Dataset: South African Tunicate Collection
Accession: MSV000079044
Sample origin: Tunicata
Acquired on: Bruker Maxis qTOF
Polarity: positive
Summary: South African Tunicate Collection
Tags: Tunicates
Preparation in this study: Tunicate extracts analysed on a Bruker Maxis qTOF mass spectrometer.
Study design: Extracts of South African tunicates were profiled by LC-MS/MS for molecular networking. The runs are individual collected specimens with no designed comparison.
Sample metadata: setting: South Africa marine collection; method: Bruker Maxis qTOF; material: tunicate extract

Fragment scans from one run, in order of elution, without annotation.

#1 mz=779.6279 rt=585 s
116.8475,"49" 121.1057,"48" 124.9998,"42" 147.1167,"48" 168.0772,"66" 184.0741,"1000" 185.0750,"73" 333.1815,"42" 337.1084,"66" 392.2955,"62" 419.2141,"38" 422.3374,"48" 451.3076,"38" 497.2889,"70" 523.4606,"36" 573.3198,"48" 582.2525,"33" 591.5656,"55" 597.9020,"35" 751.4739,"51" 766.5497,"36" 776.5281,"36" 776.5735,"56" 776.9460,"51" 777.4564,"35" 777.5197,"37" 777.6401,"136" 779.6255,"89"

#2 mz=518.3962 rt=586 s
131.0022,"72" 133.1140,"69" 153.1328,"70" 167.0677,"53" 172.1138,"66" 184.0752,"106" 212.1083,"74" 247.2081,"46" 262.1035,"46" 265.2452,"49" 266.2588,"53" 287.2311,"47" 300.2296,"56" 313.2728,"102" 314.1987,"46" 354.2604,"76" 368.3114,"87" 389.3034,"50" 402.3335,"55" 418.3374,"74" 419.8197,"67" 446.3737,"221" 447.3892,"101" 448.3239,"134" 449.3201,"73" 451.3217,"75" 500.3914,"67" 515.4353,"47" 516.3641,"49" 516.4580,"947" 518.3979,"1000"

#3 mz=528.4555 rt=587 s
121.1001,"79" 141.0652,"111" 142.1658,"87" 184.0698,"54" 193.1156,"81" 217.0462,"81" 238.2522,"83" 264.1306,"74" 265.2496,"249" 266.2572,"69" 283.2675,"67" 290.1867,"133" 396.0702,"84" 458.3794,"241" 459.3740,"60" 512.3650,"90" 525.4868,"113" 526.4132,"184" 526.4423,"96" 526.4918,"110" 528.4557,"1000"

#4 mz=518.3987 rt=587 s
111.0865,"92" 130.1637,"85" 161.0199,"68" 213.0795,"69" 223.0942,"82" 237.1883,"83" 259.1445,"56" 265.2601,"58" 269.1400,"97" 280.1086,"78" 286.2826,"54" 299.2762,"82" 300.2886,"81" 348.2262,"82" 398.8299,"93" 446.3744,"174" 447.3733,"104" 448.3166,"220" 448.3765,"61" 448.8931,"62" 449.3150,"58" 472.3078,"58" 472.3936,"76" 483.3318,"56" 484.3151,"62" 499.3179,"86" 515.2760,"61" 515.4521,"83" 516.2842,"72" 516.3241,"59" 516.4537,"1000" 516.5394,"71" 518.3988,"987"

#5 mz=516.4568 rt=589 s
139.0738,"48" 155.1948,"73" 184.0740,"47" 195.0666,"45" 213.0777,"43" 219.1007,"54" 233.1141,"45" 269.1359,"62" 270.1322,"43" 343.2157,"57" 399.2935,"94" 418.3214,"66" 439.2693,"78" 446.3741,"197" 447.3796,"95" 448.3277,"114" 449.3272,"62" 472.3920,"48" 513.4813,"56" 514.3555,"55" 514.4048,"111" 514.4638,"87" 516.4561,"1000"

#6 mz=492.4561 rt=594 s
81.0481,"72" 110.0319,"73" 155.1044,"57" 182.1939,"54" 184.0749,"66" 251.2457,"56" 286.2614,"73" 363.8326,"68" 384.2898,"77" 401.3086,"74" 412.3279,"48" 438.2387,"47" 449.2970,"62" 489.2772,"83" 489.3286,"105" 490.3223,"48" 490.4302,"133" 492.4563,"1000"

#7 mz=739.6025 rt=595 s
125.0010,"55" 168.0781,"63" 184.0736,"1000" 185.0762,"54" 195.0801,"72" 207.0642,"115" 253.0758,"91" 271.0788,"55" 272.2558,"102" 308.2759,"69" 379.2666,"58" 381.2977,"716" 382.3038,"246" 383.2026,"49" 383.3028,"58" 385.2396,"199" 450.3929,"92" 451.3036,"77" 528.4617,"72" 557.4351,"59" 562.4791,"207" 563.4960,"97" 597.4756,"58" 723.5406,"50" 724.5163,"66" 736.4910,"48" 736.5914,"58" 737.4544,"62" 737.5021,"83" 737.5905,"91" 739.6001,"77"

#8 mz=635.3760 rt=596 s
141.0700,"87" 149.0991,"65" 155.1031,"80" 184.0749,"80" 187.0755,"62" 189.0927,"123" 205.0878,"402" 211.0937,"124" 233.0847,"118" 234.0866,"131" 251.0915,"328" 269.1013,"117" 271.1164,"80" 277.1371,"58" 288.2903,"85" 290.1776,"99" 292.1534,"65" 293.1563,"80" 311.2567,"139" 320.1512,"56" 325.1663,"94" 351.1680,"125" 382.2337,"87" 385.2324,"77" 386.2530,"98" 407.1794,"65" 463.2318,"178" 515.3238,"91" 523.2505,"61" 554.4032,"59" 575.3615,"94" 576.3558,"153" 577.3840,"61" 632.1873,"99" 632.4097,"62" 635.3750,"1000"

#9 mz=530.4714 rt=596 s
133.1117,"82" 184.0721,"151" 185.0808,"237" 193.0478,"47" 207.0656,"52" 225.0762,"116" 245.1003,"139" 328.2292,"58" 342.2032,"75" 357.2252,"114" 458.3864,"149" 459.3738,"88" 461.3847,"54" 469.3506,"87" 498.3719,"105" 507.6718,"73" 527.4920,"103" 528.4571,"368" 530.4720,"1000"

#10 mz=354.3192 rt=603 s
95.0928,"58" 99.0635,"51" 105.0700,"48" 113.0793,"109" 114.0886,"45" 127.0946,"40" 129.0750,"120" 131.0909,"37" 145.1070,"49" 147.0871,"68" 181.0208,"52" 225.0762,"133" 275.2401,"49" 295.2890,"106" 296.2786,"56" 296.7425,"53" 313.2931,"296" 313.3421,"34" 314.2943,"75" 321.2867,"58" 331.3044,"1000" 332.3079,"257" 333.3019,"139" 334.3178,"49" 335.2903,"38" 349.3150,"70" 352.3118,"58" 354.3185,"359"

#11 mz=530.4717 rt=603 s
59.9699,"27" 105.0697,"21" 131.0842,"27" 135.0478,"27" 139.0748,"38" 161.0569,"59" 183.0675,"41" 184.0693,"26" 185.0805,"65" 186.0858,"29" 189.0573,"24" 207.0730,"27" 208.0666,"40" 225.0778,"113" 226.0820,"23" 245.0995,"24" 255.1522,"27" 281.1366,"28" 282.1493,"30" 291.1910,"21" 295.1891,"32" 333.1695,"23" 355.2071,"36" 364.2722,"27" 367.3327,"32" 381.8564,"28" 395.7695,"30" 458.3784,"45" 460.3845,"66" 461.4048,"24" 462.4044,"22" 495.4102,"27" 527.4993,"47" 528.3499,"25" 528.4669,"49" 530.4721,"1000"

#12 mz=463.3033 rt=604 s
165.1303,"56" 184.0662,"45" 219.1844,"48" 460.3496,"35" 460.4705,"34" 461.4802,"59" 463.3018,"1000"

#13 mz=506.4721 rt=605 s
147.0806,"71" 184.0711,"46" 240.1683,"47" 289.1011,"61" 391.2025,"45" 430.8483,"68" 446.3332,"65" 450.4112,"45" 476.4803,"59" 503.3369,"78" 503.4937,"45" 504.3414,"79" 504.4558,"363" 506.4713,"1000"

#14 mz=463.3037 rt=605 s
119.0864,"16" 123.0768,"32" 147.1156,"19" 159.1151,"15" 225.0741,"16" 239.1402,"23" 277.2593,"29" 277.2909,"22" 351.1740,"31" 352.1872,"32" 376.2690,"22" 428.3637,"18" 437.8611,"26" 445.1683,"16" 461.3191,"22" 461.4860,"24" 461.5474,"14" 463.3026,"1000"

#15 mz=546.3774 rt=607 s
135.0811,"60" 137.0621,"68" 165.0548,"53" 167.0705,"56" 175.1417,"53" 179.0697,"122" 183.0668,"334" 184.0723,"119" 185.0880,"111" 207.0618,"54" 225.0744,"113" 243.0926,"68" 260.0939,"131" 288.2751,"61" 291.1718,"76" 294.0903,"78" 338.1085,"60" 378.1947,"60" 428.3056,"88" 432.2296,"98" 434.2526,"147" 435.2539,"90" 467.3234,"69" 474.4113,"76" 489.3158,"98" 491.3232,"54" 543.3887,"69" 543.4857,"176" 544.3595,"329" 544.4894,"1000" 546.3741,"913"

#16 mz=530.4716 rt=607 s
95.0887,"54" 97.1010,"55" 132.0356,"56" 149.0239,"54" 162.0932,"58" 163.0715,"46" 166.0600,"45" 167.0688,"52" 179.0623,"54" 184.0752,"52" 207.0611,"41" 209.0824,"48" 225.0738,"46" 234.1585,"40" 261.8674,"56" 266.1912,"53" 269.1041,"38" 292.2053,"46" 297.2021,"38" 418.2973,"58" 457.2285,"46" 458.3801,"64" 460.3944,"50" 510.4776,"41" 527.3779,"48" 527.5026,"46" 528.3660,"48" 528.4543,"99" 528.5079,"82" 530.4705,"1000"

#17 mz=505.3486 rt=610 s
184.0783,"279" 281.1007,"127" 281.2209,"64" 300.2472,"103" 391.2221,"70" 393.2228,"102" 436.3930,"64" 463.3007,"64" 463.3292,"103" 488.3731,"64" 502.3759,"127" 502.4768,"63" 503.3447,"161" 503.4132,"97" 505.3489,"1000"

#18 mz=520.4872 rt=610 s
184.0734,"113" 220.1041,"52" 262.1060,"54" 264.1183,"113" 265.1891,"77" 287.2443,"79" 333.3268,"55" 429.3593,"77" 450.4001,"103" 517.3857,"123" 517.4396,"94" 517.8694,"130" 518.3901,"67" 518.4705,"278" 520.4865,"1000"

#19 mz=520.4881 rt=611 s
184.0759,"93" 193.1895,"56" 206.1236,"78" 262.0992,"56" 370.8147,"84" 451.4314,"86" 511.3659,"79" 517.3701,"71" 517.4675,"56" 518.3716,"207" 518.4664,"294" 520.4860,"1000"

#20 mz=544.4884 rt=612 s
121.0614,"74" 128.0597,"83" 137.0655,"89" 152.0641,"90" 153.0877,"55" 179.0689,"76" 183.0658,"151" 184.0763,"192" 199.0939,"150" 223.0971,"83" 275.1147,"57" 293.1745,"160" 333.1645,"57" 337.1088,"118" 474.4029,"55" 475.4206,"99" 507.3455,"62" 533.3829,"86" 536.3956,"90" 541.5281,"83" 542.4692,"135" 544.4869,"1000"

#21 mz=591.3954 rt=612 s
109.1018,"83" 119.0885,"78" 129.0564,"180" 130.0622,"72" 140.0394,"65" 149.1305,"112" 161.1372,"118" 165.0664,"79" 184.0758,"205" 201.0865,"83" 221.1978,"65" 222.1106,"67" 232.1673,"98" 285.0186,"93" 310.3115,"57" 339.1070,"68" 353.1504,"68" 355.0648,"131" 357.3541,"60" 358.3589,"67" 419.2349,"52" 449.3985,"1000" 450.4011,"268" 451.4148,"152" 452.4024,"79" 452.4528,"57" 478.2948,"166" 479.2588,"73" 558.4773,"53" 575.5104,"54" 577.5192,"52" 589.3442,"53" 589.5042,"113" 591.3903,"529"

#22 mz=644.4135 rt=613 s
137.0083,"70" 172.1120,"60" 205.0845,"93" 207.1373,"184" 216.0991,"90" 216.1738,"59" 232.1373,"87" 234.1502,"343" 235.1545,"58" 256.1332,"196" 257.1380,"93" 262.1414,"108" 274.1457,"120" 280.1539,"140" 292.1574,"145" 302.1369,"181" 320.1507,"158" 321.1536,"79" 333.1682,"62" 362.1557,"173" 391.2097,"69" 431.2443,"56" 472.2658,"201" 473.2652,"83" 474.2798,"175" 475.2859,"96" 477.2421,"56" 526.3871,"89" 528.3319,"107" 532.2896,"95" 534.3010,"117" 584.3914,"295" 585.3926,"103" 586.4083,"252" 589.3718,"103" 644.4128,"1000"

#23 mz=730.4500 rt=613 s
148.1242,"58" 161.1422,"60" 184.0731,"482" 254.1548,"101" 255.1440,"69" 259.7663,"57" 260.1641,"189" 270.1488,"83" 273.1488,"69" 282.1490,"96" 288.1531,"87" 300.1617,"144" 301.1577,"91" 304.1515,"70" 306.1723,"205" 318.1683,"138" 324.1839,"75" 344.1882,"78" 346.1610,"253" 366.1890,"72" 500.2938,"66" 558.3011,"133" 560.3334,"100" 590.5504,"94" 604.2349,"63" 610.4136,"59" 611.4041,"64" 620.3378,"121" 670.4258,"68" 671.4313,"86" 672.4413,"168" 673.4463,"91" 726.5275,"72" 727.5696,"61" 728.5427,"114" 730.4515,"1000"

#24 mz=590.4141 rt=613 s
111.0835,"109" 129.0546,"123" 133.0951,"97" 159.0937,"115" 175.1449,"101" 184.0729,"78" 209.1266,"104" 216.0706,"108" 236.2609,"108" 320.2141,"101" 355.0663,"130" 356.0742,"118" 357.3491,"123" 367.1435,"86" 418.4055,"76" 449.3972,"1000" 450.4011,"462" 451.3978,"88" 464.4067,"106" 478.2725,"86" 479.2559,"293" 480.2652,"86" 495.8127,"127" 570.5511,"153" 574.5168,"85" 587.3984,"138" 588.4783,"106" 588.5254,"219" 590.4108,"857"

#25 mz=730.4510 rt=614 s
184.0731,"508" 233.1695,"50" 254.1568,"56" 260.1659,"61" 263.2235,"61" 273.1541,"59" 279.1632,"46" 282.1549,"119" 288.1623,"55" 289.1619,"44" 296.3074,"47" 300.1594,"61" 301.1724,"50" 304.1567,"62" 306.1736,"180" 329.1570,"53" 346.1626,"107" 347.1731,"146" 388.1772,"56" 500.3000,"59" 508.2002,"46" 558.3106,"141" 560.3276,"77" 589.5444,"94" 591.5400,"75" 592.5474,"65" 610.4053,"55" 612.4091,"55" 614.3795,"66" 618.3304,"48" 670.4270,"83" 672.4544,"81" 726.5772,"62" 727.5681,"108" 728.5777,"139" 730.4500,"1000"

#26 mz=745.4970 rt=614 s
131.0796,"74" 184.0733,"1000" 185.0788,"129" 244.1607,"78" 244.2198,"66" 249.1654,"79" 260.1292,"70" 278.1591,"66" 295.1614,"64" 302.7083,"61" 305.2542,"65" 325.2718,"99" 361.2909,"90" 379.2204,"124" 380.2252,"58" 384.2422,"65" 389.2573,"88" 390.2874,"62" 392.2964,"80" 474.8712,"79" 491.3455,"129" 509.3171,"92" 514.3293,"73" 529.3566,"58" 604.5676,"94" 606.4186,"84" 663.4952,"123" 685.4797,"202" 686.4757,"126" 714.5285,"74" 715.6081,"68" 742.4997,"91" 742.5353,"95" 742.5790,"92" 743.5682,"378" 745.4954,"831"

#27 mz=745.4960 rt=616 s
98.9834,"69" 124.9991,"75" 168.0814,"101" 184.0737,"1000" 185.0770,"133" 186.1264,"53" 215.1464,"116" 296.1670,"85" 357.2161,"82" 361.2946,"59" 379.2218,"206" 389.2899,"72" 428.2801,"63" 447.2887,"62" 477.3134,"56" 491.3491,"98" 492.3568,"105" 509.3056,"56" 529.3563,"93" 551.3680,"125" 551.4042,"85" 563.3677,"60" 563.5433,"59" 603.4820,"68" 603.5179,"72" 603.5638,"60" 625.4566,"75" 663.4890,"186" 664.5227,"67" 685.4725,"92" 686.4807,"130" 687.4804,"76" 717.5939,"60" 742.5300,"53" 743.5667,"219" 745.4950,"824"

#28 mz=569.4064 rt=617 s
71.0259,"55" 133.0644,"77" 135.0803,"51" 149.1377,"63" 153.0569,"92" 154.0520,"50" 161.0584,"170" 163.0767,"226" 167.0962,"51" 179.0685,"125" 181.0504,"410" 184.0756,"61" 206.0920,"66" 207.0646,"172" 208.0732,"51" 209.0815,"153" 223.0975,"176" 235.0591,"180" 236.0672,"55" 253.0723,"1000" 254.0776,"183" 271.0823,"79" 283.1158,"99" 284.2379,"64" 285.1849,"53" 285.2337,"51" 309.1341,"203" 310.1414,"57" 327.1446,"242" 383.2065,"71" 420.3203,"52" 439.2704,"64" 509.5324,"63" 566.3651,"101" 566.8565,"56" 567.3715,"144"

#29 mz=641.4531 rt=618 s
148.0758,"232" 205.0854,"232" 209.8491,"232" 216.1396,"464" 233.0772,"264" 234.1482,"424" 236.0897,"257" 260.1255,"319" 262.1456,"486" 278.1348,"464" 280.1530,"790" 281.1409,"246" 288.1942,"286" 298.1636,"250" 335.2143,"225" 340.1724,"449" 360.1309,"264" 365.1416,"279" 421.1770,"301" 452.3111,"264" 455.2773,"275" 469.3100,"232" 472.2707,"315" 474.2811,"304" 477.3180,"1000" 478.3221,"323" 526.3857,"232" 530.3279,"272" 532.2907,"373" 580.4166,"362" 584.3877,"235" 585.3904,"395" 586.4084,"623" 639.4297,"703" 639.5764,"275" 641.4559,"924"

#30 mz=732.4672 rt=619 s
135.1200,"115" 153.0590,"71" 168.0805,"62" 170.1150,"67" 184.0737,"470" 185.0769,"59" 242.1570,"76" 258.1470,"70" 260.1626,"67" 262.1973,"65" 270.1497,"114" 288.1598,"160" 300.1679,"56" 304.1498,"108" 306.1723,"166" 333.2177,"63" 337.1130,"71" 339.2985,"116" 348.7271,"68" 477.3252,"225" 478.3288,"83" 500.3017,"94" 560.3229,"57" 589.5112,"61" 589.5596,"84" 591.5269,"100" 591.5709,"107" 612.4288,"83" 670.4242,"64" 672.4508,"229" 728.4729,"148" 728.5774,"70" 729.4891,"72" 730.4506,"226" 730.5726,"61" 732.4672,"1000"

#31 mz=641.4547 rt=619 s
153.0565,"375" 171.0657,"293" 184.0726,"477" 188.1426,"392" 189.1261,"364" 216.1379,"671" 234.1491,"480" 244.1326,"360" 260.1287,"304" 262.1406,"459" 278.1380,"569" 280.1541,"802" 296.1500,"286" 298.1639,"488" 299.1674,"276" 305.1736,"283" 333.1689,"332" 340.1810,"389" 355.1592,"265" 412.2396,"286" 414.2555,"403" 452.3002,"541" 453.3010,"502" 472.2698,"520" 474.2845,"746" 477.3233,"668" 478.3205,"367" 526.3864,"696" 529.3257,"364" 579.4102,"304" 580.4249,"272" 584.3927,"265" 586.4108,"1000" 622.4238,"311" 639.4382,"583" 641.4536,"883"

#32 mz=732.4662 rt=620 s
105.1125,"89" 157.1246,"77" 171.0647,"105" 175.1319,"79" 184.0733,"791" 193.0879,"82" 204.1695,"91" 211.1462,"72" 214.1623,"75" 243.1563,"93" 260.1628,"134" 270.1537,"84" 288.1594,"187" 311.2533,"93" 339.2881,"94" 386.1606,"77" 389.2486,"105" 433.2458,"111" 472.4056,"77" 477.3157,"271" 478.3362,"98" 500.2946,"80" 560.3121,"145" 589.5473,"105" 591.5344,"84" 592.5432,"104" 612.4289,"77" 613.4205,"100" 620.4459,"80" 672.4319,"82" 673.4585,"102" 674.4656,"75" 728.4893,"115" 730.4470,"299" 730.5826,"94" 732.4650,"1000"

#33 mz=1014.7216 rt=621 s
448.2651,"34" 477.3163,"181" 478.3220,"47" 500.3731,"30" 558.3767,"124" 559.3773,"47" 560.3924,"1000" 561.3974,"383" 562.3990,"87" 563.3575,"161" 564.3597,"23"

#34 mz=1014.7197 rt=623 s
171.0671,"29" 236.1336,"48" 477.3192,"151" 478.3196,"64" 500.3729,"37" 558.3757,"62" 559.3922,"51" 559.5244,"29" 560.3937,"1000" 561.3954,"385" 562.3978,"86" 563.3571,"123" 563.4050,"23" 564.3670,"48"

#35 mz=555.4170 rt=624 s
136.0672,"88" 148.1121,"70" 163.1110,"94" 184.0745,"62" 190.1189,"151" 206.1143,"147" 206.8524,"82" 209.1213,"68" 216.1052,"88" 234.1086,"105" 236.1272,"450" 252.1211,"98" 253.1643,"82" 254.1406,"216" 255.1427,"88" 279.1564,"94" 284.2364,"68" 290.0460,"101" 292.0459,"70" 296.1544,"76" 302.2022,"89" 315.2214,"85" 366.2653,"195" 367.2691,"189" 369.2448,"112" 386.2433,"102" 391.2835,"489" 392.2799,"191" 434.8204,"78" 543.3781,"76" 552.5068,"64" 552.5246,"110" 552.8849,"74" 553.3127,"97" 553.5142,"65" 555.4133,"1000"

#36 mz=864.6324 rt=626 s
171.0659,"23" 184.0743,"70" 362.2268,"33" 391.2804,"25" 413.2666,"104" 414.2654,"21" 471.2372,"24" 472.3380,"48" 474.3569,"1000" 475.3605,"330" 476.3629,"59" 477.3185,"412" 478.3223,"110" 479.3361,"32"

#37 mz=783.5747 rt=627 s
171.0042,"26" 184.0751,"209" 189.0143,"26" 279.1590,"51" 301.1429,"92" 302.1426,"25" 391.2823,"596" 392.2864,"215" 393.2974,"694" 394.3003,"155" 413.2678,"1000" 414.2701,"346" 415.2737,"52"

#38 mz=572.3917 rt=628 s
139.0553,"29" 175.1099,"50" 182.1904,"273" 184.1381,"28" 185.1136,"45" 202.1235,"139" 204.1308,"44" 211.0980,"35" 219.1315,"28" 220.1308,"55" 221.1355,"32" 230.1177,"41" 233.8737,"28" 248.1287,"144" 249.1325,"91" 266.1393,"60" 267.1421,"33" 288.1214,"40" 317.1712,"53" 323.2326,"28" 348.1404,"59" 379.3269,"33" 400.2446,"80" 401.1767,"30" 401.2488,"39" 413.2721,"44" 422.2860,"41" 460.2674,"68" 461.2730,"34" 512.3685,"67" 513.3740,"26" 569.3145,"34" 569.5075,"52" 570.3709,"34" 570.5021,"36" 572.3926,"1000"

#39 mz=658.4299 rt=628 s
133.0644,"14" 174.0690,"15" 200.1408,"25" 201.1256,"17" 202.1332,"15" 219.1384,"33" 228.1372,"62" 229.1281,"16" 230.1551,"26" 246.1489,"130" 247.1332,"34" 248.1439,"21" 256.1326,"30" 257.1324,"39" 265.1411,"21" 274.1463,"83" 275.1466,"30" 292.1547,"124" 293.1564,"18" 310.1633,"75" 314.1381,"26" 374.1592,"16" 375.1644,"23" 426.2605,"63" 427.2640,"17" 486.2862,"116" 487.2871,"29" 538.3884,"54" 539.3902,"17" 546.3040,"77" 547.3094,"23" 598.4066,"128" 599.4156,"55" 655.4607,"15" 656.4571,"17" 658.4293,"1000"

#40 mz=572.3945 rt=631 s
119.0476,"10" 121.0640,"5" 147.1162,"13" 174.1291,"15" 175.1125,"39" 193.1259,"8" 202.1236,"120" 203.1268,"16" 204.1395,"8" 220.1349,"42" 221.1166,"9" 221.1350,"7" 230.1190,"28" 238.1445,"6" 248.0927,"6" 248.1286,"142" 249.1323,"33" 250.1338,"6" 266.1407,"65" 267.1418,"22" 288.1218,"62" 289.1251,"8" 317.1719,"25" 318.1743,"7" 348.1428,"53" 349.1430,"8" 400.2473,"125" 401.2507,"34" 402.2596,"9" 460.2686,"90" 461.2708,"32" 462.2701,"11" 512.3687,"67" 513.3752,"20" 569.4282,"6" 572.3937,"1000"
